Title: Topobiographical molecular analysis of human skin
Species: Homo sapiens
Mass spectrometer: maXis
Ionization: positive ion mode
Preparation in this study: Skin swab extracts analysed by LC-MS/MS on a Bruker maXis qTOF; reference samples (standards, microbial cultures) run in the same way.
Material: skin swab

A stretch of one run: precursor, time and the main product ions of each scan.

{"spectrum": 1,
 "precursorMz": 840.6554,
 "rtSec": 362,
 "mass": [823.5385, 626.3004, 560.3094, 541.3691, 532.0591, 399.2138, 319.1995, 312.1273, 239.0544, 234.1914, 233.1873, 217.1628, 202.1258, 133.0837, 132.0571, 128.0641, 121.0627, 119.0516],
 "height": [999, 310, 280, 290, 280, 360, 390, 270, 480, 440, 640, 270, 290, 460, 300, 270, 380, 310]}

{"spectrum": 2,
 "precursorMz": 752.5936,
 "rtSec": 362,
 "mass": [737.5110, 736.4979, 735.4905, 507.2744, 397.2540, 325.1901, 309.1908, 235.1084, 233.1897, 221.1381, 214.1205, 177.1093, 147.0789, 141.0737, 133.0856, 121.0611, 115.0537, 109.0640],
 "height": [206, 574, 999, 237, 331, 187, 231, 206, 562, 268, 212, 262, 368, 187, 818, 281, 244, 250]}

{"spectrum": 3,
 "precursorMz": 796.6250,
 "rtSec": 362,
 "mass": [780.5597, 780.4932, 779.5051, 589.1798, 557.7805, 480.0658, 437.2231, 363.2476, 296.1539, 287.1389, 253.0128, 234.1863, 233.1897, 167.1017, 133.1025, 121.0655, 119.0838, 91.0530],
 "height": [263, 500, 999, 272, 298, 254, 245, 228, 237, 228, 210, 237, 999, 228, 342, 228, 298, 219]}

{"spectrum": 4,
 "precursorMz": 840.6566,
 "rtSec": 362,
 "mass": [838.5201, 837.3230, 823.5408, 703.8023, 671.7872, 636.4177, 514.7064, 481.3213, 404.2554, 387.2244, 363.1869, 277.2120, 236.0513, 234.1924, 233.1850, 223.1101, 164.1513, 119.0839],
 "height": [406, 457, 999, 406, 389, 474, 491, 542, 474, 389, 491, 542, 423, 406, 576, 457, 457, 525]}

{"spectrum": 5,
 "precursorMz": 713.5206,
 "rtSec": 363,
 "mass": [711.8695, 711.5129, 710.4924, 709.4904, 692.4672, 541.7529, 375.2046, 369.1452, 368.1414, 367.1413, 366.1387, 365.1352, 359.2078, 347.1649, 186.0812, 127.9967, 105.0330, 101.0961],
 "height": [44, 52, 143, 69, 44, 55, 58, 95, 495, 860, 999, 515, 55, 69, 80, 46, 74, 43]}

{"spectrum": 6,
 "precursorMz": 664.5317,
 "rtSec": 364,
 "mass": [648.4405, 647.4327, 535.2933, 496.2495, 375.6990, 366.1377, 365.1353, 324.6940, 307.1316, 251.1819, 239.1162, 153.0910, 149.0929, 137.0969, 119.0809, 105.0327, 95.0848, 94.0581],
 "height": [356, 541, 226, 185, 185, 239, 999, 178, 192, 178, 178, 185, 219, 198, 281, 233, 322, 178]}

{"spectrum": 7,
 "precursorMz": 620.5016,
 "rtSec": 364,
 "mass": [603.4116, 601.3318, 555.1870, 494.2450, 450.7385, 448.2134, 439.2254, 435.3254, 326.2364, 210.1301, 199.1491, 177.1137, 143.1026, 136.0467, 133.0862, 130.8695, 121.0667, 115.0495],
 "height": [999, 297, 181, 188, 181, 181, 268, 224, 181, 174, 188, 377, 181, 203, 181, 188, 232, 181]}

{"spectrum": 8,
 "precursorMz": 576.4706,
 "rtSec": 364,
 "mass": [561.3647, 560.3949, 559.3818, 405.2036, 365.1365, 363.1238, 354.2434, 344.1744, 318.1705, 284.1449, 277.2129, 215.1956, 211.1257, 195.1263, 169.0531, 163.0748, 132.1132, 105.0338],
 "height": [370, 999, 974, 481, 506, 321, 345, 333, 321, 333, 617, 370, 321, 333, 345, 407, 518, 876]}

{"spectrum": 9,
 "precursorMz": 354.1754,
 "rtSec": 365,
 "mass": [343.1000, 337.2451, 321.2385, 293.1913, 293.1246, 243.0957, 219.0452, 213.7599, 185.0905, 173.0185, 164.0876, 163.0755, 163.0252, 123.0426, 107.9291, 106.0396, 105.0318, 95.0867],
 "height": [264, 198, 173, 206, 421, 182, 182, 223, 173, 173, 215, 801, 165, 190, 206, 165, 999, 248]}

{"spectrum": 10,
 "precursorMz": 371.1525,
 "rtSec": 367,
 "mass": [369.1458, 369.1030, 368.1528, 351.2110, 332.0293, 311.0908, 311.0538, 310.0984, 309.0893, 295.0481, 253.0197, 212.9835, 209.0247, 164.0804, 163.0750, 150.9860, 106.0359, 105.0336],
 "height": [118, 93, 120, 66, 64, 83, 79, 189, 179, 103, 150, 120, 64, 91, 999, 61, 157, 959]}

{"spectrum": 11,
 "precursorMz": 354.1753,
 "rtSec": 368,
 "mass": [338.8025, 312.1451, 302.1307, 296.1573, 294.1196, 293.1245, 285.0608, 275.2532, 244.7788, 244.0856, 175.0434, 171.0937, 167.1120, 163.0742, 133.1012, 107.0698, 105.0352, 88.1098],
 "height": [136, 125, 119, 130, 147, 250, 174, 174, 147, 130, 157, 109, 119, 999, 109, 451, 500, 114]}

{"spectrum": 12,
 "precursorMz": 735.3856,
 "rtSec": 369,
 "mass": [411.1690, 393.1586, 331.2150, 314.2109, 313.2059, 305.2038, 288.1948, 287.1889, 270.1851, 269.1790, 261.1726, 259.1573, 244.1681, 243.1624, 241.1483, 226.1545, 225.1513, 223.1360],
 "height": [218, 288, 999, 258, 402, 186, 129, 766, 238, 531, 471, 181, 179, 910, 211, 134, 649, 149]}

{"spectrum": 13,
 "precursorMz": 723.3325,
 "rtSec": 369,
 "mass": [710.4058, 481.3167, 470.3222, 384.1123, 383.1083, 382.1131, 381.1094, 379.7089, 371.1265, 367.1393, 366.1380, 365.1357, 315.2209, 292.2848, 269.1972, 265.1477, 228.1980, 152.1413],
 "height": [32, 30, 34, 35, 133, 277, 999, 30, 34, 63, 146, 274, 29, 33, 34, 48, 30, 30]}

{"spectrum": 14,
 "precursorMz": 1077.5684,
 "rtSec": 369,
 "mass": [802.3799, 738.3076, 737.3094, 736.3077, 735.3098, 712.3308, 653.4293, 412.1709, 411.1730, 399.1761, 394.1655, 393.1631, 349.2287, 331.2195, 311.2007, 305.1970, 198.1010, 105.0728],
 "height": [75, 94, 121, 347, 999, 73, 81, 75, 213, 140, 78, 477, 121, 189, 100, 86, 75, 75]}

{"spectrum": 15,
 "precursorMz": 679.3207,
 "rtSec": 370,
 "mass": [629.3995, 602.4195, 598.3897, 572.2709, 488.3040, 366.1401, 365.1361, 339.1121, 338.1068, 337.1042, 319.1925, 215.1196, 137.1341, 129.0719, 125.0956, 116.8694, 113.0979, 95.0867],
 "height": [26, 26, 27, 20, 28, 217, 999, 21, 70, 354, 21, 20, 21, 21, 22, 21, 19, 21]}

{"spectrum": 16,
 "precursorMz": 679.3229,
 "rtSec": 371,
 "mass": [677.4019, 677.3471, 645.3990, 628.3028, 603.3616, 601.3251, 600.4583, 411.2616, 381.2358, 367.1398, 366.1410, 365.1352, 344.1558, 339.2491, 338.1071, 337.1040, 195.1707, 187.1113],
 "height": [32, 22, 15, 15, 19, 17, 16, 17, 17, 30, 216, 999, 20, 23, 92, 485, 17, 14]}

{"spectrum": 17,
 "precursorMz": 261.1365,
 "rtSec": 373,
 "mass": [259.1183, 246.2289, 245.2319, 243.2196, 200.1857, 197.1003, 189.1621, 167.1505, 166.1263, 163.1567, 135.1158, 133.1029, 124.1168, 123.1103, 119.0822, 116.8350, 109.0121, 99.0830],
 "height": [440, 500, 999, 440, 420, 440, 440, 560, 480, 380, 440, 420, 420, 480, 480, 440, 440, 380]}

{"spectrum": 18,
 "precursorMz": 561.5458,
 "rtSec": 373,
 "mass": [559.2089, 408.7291, 400.7012, 365.2070, 337.1064, 316.0424, 311.1166, 309.2047, 270.0102, 261.1096, 249.0435, 233.1865, 227.1645, 199.1356, 179.1393, 133.0988, 132.0915, 107.0818],
 "height": [697, 604, 604, 790, 860, 720, 604, 744, 604, 813, 604, 627, 604, 767, 883, 767, 604, 999]}

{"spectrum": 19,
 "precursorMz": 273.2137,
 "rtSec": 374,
 "mass": [256.1774, 255.1746, 249.1250, 244.2565, 236.2133, 226.1337, 225.1256, 210.1032, 198.1449, 197.1326, 182.1084, 169.1099, 155.0880, 129.0686, 123.0338, 117.0668, 97.1001, 91.0530],
 "height": [233, 484, 151, 157, 151, 264, 484, 339, 251, 999, 182, 207, 145, 245, 176, 163, 145, 151]}

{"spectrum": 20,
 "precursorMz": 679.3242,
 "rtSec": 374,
 "mass": [676.2858, 533.7163, 367.1418, 366.1391, 365.2367, 365.1346, 339.1575, 338.1072, 337.1035, 335.2362, 279.8475, 237.1462, 234.1337, 207.0974, 202.1033, 191.0977, 183.1130, 107.0880],
 "height": [33, 24, 49, 193, 55, 999, 39, 41, 377, 23, 24, 22, 22, 37, 22, 22, 33, 27]}

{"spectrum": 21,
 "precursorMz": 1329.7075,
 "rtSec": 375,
 "mass": [1327.6335, 1326.6289, 1325.6217, 1272.5527, 1271.5582, 1270.5481, 1269.5513, 1209.5298, 1150.5029, 1149.5090, 1089.4862, 1029.4750, 970.4347, 909.4199, 647.3537, 587.3536, 131.0870, 117.0716],
 "height": [349, 344, 280, 259, 529, 428, 761, 999, 381, 412, 529, 254, 243, 312, 243, 222, 233, 248]}

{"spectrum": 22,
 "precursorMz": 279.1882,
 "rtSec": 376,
 "mass": [263.2357, 245.2262, 230.2888, 227.0596, 223.0964, 221.2294, 207.1730, 175.1489, 167.0340, 153.1633, 150.0256, 149.1295, 149.0229, 137.1434, 121.0280, 107.0880, 91.0547, 85.0187],
 "height": [35, 104, 23, 23, 26, 32, 28, 31, 74, 36, 133, 24, 999, 26, 73, 31, 43, 22]}

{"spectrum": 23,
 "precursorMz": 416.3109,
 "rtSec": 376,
 "mass": [414.3571, 337.3044, 336.3141, 321.2917, 320.2861, 319.2839, 286.1828, 257.2474, 247.1331, 166.1008, 161.1338, 151.0957, 149.0225, 141.1180, 135.1020, 134.0894, 133.0843, 111.1106],
 "height": [48, 27, 32, 54, 172, 999, 26, 64, 26, 30, 24, 322, 27, 24, 26, 26, 64, 26]}

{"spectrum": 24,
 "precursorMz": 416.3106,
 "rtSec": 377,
 "mass": [377.2265, 345.0453, 336.3089, 332.2251, 320.2831, 319.2835, 271.0764, 263.1282, 233.1157, 213.1615, 193.1233, 189.1704, 183.1534, 151.0971, 149.1082, 133.0872, 117.0931, 105.0362],
 "height": [69, 90, 69, 72, 352, 999, 75, 69, 69, 78, 69, 93, 69, 184, 84, 120, 78, 69]}

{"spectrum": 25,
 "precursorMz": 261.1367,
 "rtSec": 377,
 "mass": [253.0729, 245.2239, 237.0636, 237.0085, 235.0666, 227.1585, 222.0600, 217.0458, 207.1346, 163.1492, 157.1857, 135.1182, 103.0547],
 "height": [999, 474, 524, 749, 424, 549, 549, 649, 524, 474, 549, 624, 474]}

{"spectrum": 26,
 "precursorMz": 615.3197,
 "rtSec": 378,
 "mass": [612.4724, 606.3873, 595.4044, 577.3889, 389.2792, 340.1544, 339.1569, 338.1071, 337.2416, 337.1031, 320.2309, 301.1442, 227.2009, 225.1343, 209.1110, 133.0836, 125.0957, 109.0662],
 "height": [67, 69, 138, 71, 60, 78, 80, 309, 78, 999, 91, 73, 218, 62, 71, 78, 60, 60]}

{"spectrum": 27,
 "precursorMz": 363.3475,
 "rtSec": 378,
 "mass": [267.7119, 252.0776, 249.1440, 221.1214, 190.0822, 189.1294, 186.0738, 185.0825, 175.0961, 165.0830, 164.0779, 163.0735, 150.0274, 133.0860, 129.0177, 107.0834, 106.0384, 105.0387],
 "height": [242, 222, 232, 222, 222, 212, 222, 373, 242, 353, 686, 999, 202, 666, 202, 242, 363, 212]}

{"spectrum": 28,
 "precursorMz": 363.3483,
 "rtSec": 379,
 "mass": [361.3023, 337.6762, 329.2816, 308.7329, 300.2914, 278.1571, 243.1002, 204.0755, 201.1688, 185.0851, 164.0787, 163.0773, 151.0935, 133.0855, 129.0193, 106.0380, 105.0286, 90.0106],
 "height": [205, 205, 196, 196, 196, 256, 282, 196, 213, 213, 521, 999, 239, 495, 324, 470, 256, 205]}

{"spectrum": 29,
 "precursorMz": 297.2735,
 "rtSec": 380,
 "mass": [280.2335, 279.2305, 277.2162, 261.2184, 251.2380, 233.2282, 209.1545, 193.1596, 173.1342, 169.1223, 155.1436, 153.1271, 137.1345, 135.1158, 127.1114, 123.1171, 109.1013, 95.0866],
 "height": [144, 737, 111, 138, 192, 111, 202, 100, 98, 999, 231, 233, 122, 88, 183, 253, 228, 98]}

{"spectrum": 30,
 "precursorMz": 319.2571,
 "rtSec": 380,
 "mass": [317.2113, 297.0667, 291.2030, 181.1247, 178.1746, 157.1657, 151.0667, 135.0396, 131.0674, 129.0945, 111.1148, 95.0847],
 "height": [999, 524, 500, 724, 549, 624, 524, 599, 699, 474, 474, 674]}
